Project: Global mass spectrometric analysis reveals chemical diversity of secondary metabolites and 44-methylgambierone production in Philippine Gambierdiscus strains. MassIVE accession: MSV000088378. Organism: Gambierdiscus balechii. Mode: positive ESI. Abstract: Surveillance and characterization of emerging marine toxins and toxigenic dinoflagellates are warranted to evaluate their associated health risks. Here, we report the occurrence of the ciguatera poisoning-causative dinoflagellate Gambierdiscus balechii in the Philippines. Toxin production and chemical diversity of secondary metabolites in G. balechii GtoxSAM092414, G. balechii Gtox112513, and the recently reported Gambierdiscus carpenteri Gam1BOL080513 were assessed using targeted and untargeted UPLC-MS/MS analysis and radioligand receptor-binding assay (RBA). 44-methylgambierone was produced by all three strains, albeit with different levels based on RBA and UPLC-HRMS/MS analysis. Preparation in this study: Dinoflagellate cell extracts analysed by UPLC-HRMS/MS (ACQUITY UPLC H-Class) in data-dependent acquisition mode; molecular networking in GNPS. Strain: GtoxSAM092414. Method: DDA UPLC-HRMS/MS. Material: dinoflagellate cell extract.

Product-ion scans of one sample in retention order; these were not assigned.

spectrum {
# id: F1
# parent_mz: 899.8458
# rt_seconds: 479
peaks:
898.6165 = 1
898.7513 = 13
899.7147 = 100
}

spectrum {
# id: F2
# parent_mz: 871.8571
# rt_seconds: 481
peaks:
870.7264 = 14
871.7350 = 100
}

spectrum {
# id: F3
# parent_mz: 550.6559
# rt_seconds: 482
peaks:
239.2405 = 100
}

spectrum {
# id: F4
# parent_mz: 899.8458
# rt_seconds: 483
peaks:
897.7641 = 100
}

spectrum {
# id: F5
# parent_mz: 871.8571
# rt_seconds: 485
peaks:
870.7264 = 15
871.7350 = 100
}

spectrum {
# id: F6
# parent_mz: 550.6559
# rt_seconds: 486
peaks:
239.2373 = 100
}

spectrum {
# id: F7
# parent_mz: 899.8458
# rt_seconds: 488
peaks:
897.7518 = 100
}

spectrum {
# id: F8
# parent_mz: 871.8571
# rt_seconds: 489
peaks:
870.7264 = 15
871.7350 = 100
}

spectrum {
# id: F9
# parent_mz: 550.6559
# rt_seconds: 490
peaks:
239.2373 = 100
}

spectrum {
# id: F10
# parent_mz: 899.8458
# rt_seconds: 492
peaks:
897.7518 = 100
}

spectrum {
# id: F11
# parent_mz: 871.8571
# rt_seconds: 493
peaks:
870.7204 = 15
871.7350 = 100
}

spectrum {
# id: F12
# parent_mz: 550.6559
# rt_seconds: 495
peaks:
239.2341 = 100
}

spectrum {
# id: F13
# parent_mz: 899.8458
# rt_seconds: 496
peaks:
897.7518 = 100
}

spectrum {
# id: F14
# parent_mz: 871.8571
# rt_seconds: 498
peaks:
870.7264 = 16
871.7350 = 100
}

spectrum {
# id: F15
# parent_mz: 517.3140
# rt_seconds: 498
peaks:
244.0399 = 100
}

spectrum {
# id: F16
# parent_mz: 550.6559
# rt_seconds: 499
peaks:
239.2405 = 100
}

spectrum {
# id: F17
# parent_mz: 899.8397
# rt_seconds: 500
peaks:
897.7396 = 100
}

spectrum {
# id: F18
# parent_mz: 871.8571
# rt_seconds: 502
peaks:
870.7264 = 17
871.7350 = 100
}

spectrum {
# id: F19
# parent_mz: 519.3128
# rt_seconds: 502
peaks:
518.3026 = 12
519.2952 = 100
}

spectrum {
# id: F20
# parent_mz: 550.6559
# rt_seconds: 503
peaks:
239.2373 = 100
}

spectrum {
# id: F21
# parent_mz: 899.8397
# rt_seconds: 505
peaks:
897.7518 = 100
}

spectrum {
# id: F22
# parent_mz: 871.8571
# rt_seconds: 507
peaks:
870.7264 = 17
871.7350 = 100
}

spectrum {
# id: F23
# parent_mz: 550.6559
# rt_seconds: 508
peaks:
239.2341 = 100
}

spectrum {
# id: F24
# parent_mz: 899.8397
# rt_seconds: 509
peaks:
897.7334 = 100
}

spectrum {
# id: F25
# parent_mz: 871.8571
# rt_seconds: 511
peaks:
870.7204 = 17
871.7350 = 100
}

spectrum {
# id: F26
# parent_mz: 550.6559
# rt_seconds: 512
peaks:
239.2341 = 100
}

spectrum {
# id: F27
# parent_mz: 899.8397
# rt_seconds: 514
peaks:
897.7457 = 100
}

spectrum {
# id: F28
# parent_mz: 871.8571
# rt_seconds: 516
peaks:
870.7264 = 17
871.7350 = 100
}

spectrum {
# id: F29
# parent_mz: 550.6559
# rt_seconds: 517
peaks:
239.2310 = 100
}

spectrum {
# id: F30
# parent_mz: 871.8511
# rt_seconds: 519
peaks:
870.7264 = 17
871.7350 = 100
}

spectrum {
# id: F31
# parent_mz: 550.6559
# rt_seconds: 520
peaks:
239.2373 = 100
}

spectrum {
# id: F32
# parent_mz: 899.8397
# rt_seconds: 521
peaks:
897.7518 = 100
}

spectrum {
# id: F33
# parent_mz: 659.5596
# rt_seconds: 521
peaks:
109.1045 = 2
135.1187 = 2
149.1353 = 3
163.1450 = 2
177.1621 = 5
189.1646 = 3
197.0802 = 100
198.0839 = 7
203.1817 = 3
217.1958 = 2
237.1091 = 6
263.1298 = 3
463.4317 = 3
627.4864 = 3
641.4892 = 3
}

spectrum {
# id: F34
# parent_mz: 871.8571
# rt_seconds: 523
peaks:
870.7264 = 16
871.7350 = 100
}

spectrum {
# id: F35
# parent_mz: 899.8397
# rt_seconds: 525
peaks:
897.7457 = 100
}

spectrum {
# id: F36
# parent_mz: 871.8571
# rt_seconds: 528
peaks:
870.7264 = 13
871.7350 = 100
}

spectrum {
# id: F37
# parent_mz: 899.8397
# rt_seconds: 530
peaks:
897.7518 = 100
}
